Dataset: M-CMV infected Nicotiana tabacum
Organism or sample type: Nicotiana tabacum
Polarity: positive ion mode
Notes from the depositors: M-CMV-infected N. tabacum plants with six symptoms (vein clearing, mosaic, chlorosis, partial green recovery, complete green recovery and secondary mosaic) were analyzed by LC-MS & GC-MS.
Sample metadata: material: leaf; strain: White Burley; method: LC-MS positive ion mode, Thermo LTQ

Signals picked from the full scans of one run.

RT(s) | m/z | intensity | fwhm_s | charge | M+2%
196 | 365.7 | 1.3e4 | 2 | - | -
196 | 82.3 | 1.1e4 | 4 | - | -
196 | 189.1 | 4.9e4 | 4 | - | -
196 | 423.3 | 3.5e4 | 3 | 1 | -
196 | 604.2 | 2.8e4 | 2 | 1 | -
196 | 508.0 | 1.9e4 | 4 | - | -
196 | 228.2 | 1.7e4 | 3 | - | -
196 | 451.7 | 1.7e4 | 5 | - | -
196 | 269.1 | 1.6e4 | 4 | - | -
196 | 488.2 | 1.5e4 | 2 | - | -
196 | 497.4 | 1.4e4 | 3 | - | -
196 | 520.4 | 6.7e4 | 2 | 1 | 12
196 | 630.7 | 3.1e4 | 1 | - | -
196 | 226.2 | 3.0e4 | 3 | - | -
196 | 503.2 | 1.2e4 | 7 | - | -
197 | 194.2 | 3.7e4 | 6 | - | -
197 | 685.7 | 3.1e4 | 2 | 1 | -
197 | 540.2 | 2.4e4 | 2 | - | -
197 | 297.2 | 1.9e4 | 4 | - | -
197 | 273.3 | 1.8e4 | 4 | - | -
197 | 504.2 | 1.1e4 | 4 | 1 | -
197 | 296.2 | 5.0e4 | 3 | - | -
197 | 240.1 | 4.2e4 | 2 | - | -
197 | 295.3 | 4.2e4 | 5 | - | -
197 | 257.1 | 2.2e4 | 4 | - | -
197 | 404.2 | 1.9e4 | 2 | - | -
197 | 421.1 | 1.5e4 | 3 | - | -
197 | 418.4 | 1.3e4 | 3 | - | -
198 | 159.1 | 6.8e4 | 3 | - | -
198 | 218.9 | 6.6e4 | 2 | - | -
198 | 268.1 | 3.6e4 | 4 | - | -
198 | 438.1 | 2.9e4 | 2 | - | -
198 | 341.2 | 2.0e4 | 1 | - | -
198 | 250.1 | 1.4e4 | 10 | - | -
198 | 463.0 | 1.2e4 | 3 | - | -
198 | 481.2 | 1.9e4 | 3 | 1 | -
198 | 393.3 | 1.4e4 | 3 | - | -
198 | 489.6 | 1.3e4 | 8 | - | -
198 | 693.4 | 1.3e4 | 2 | - | -
198 | 249.1 | 1.3e4 | 7 | - | -
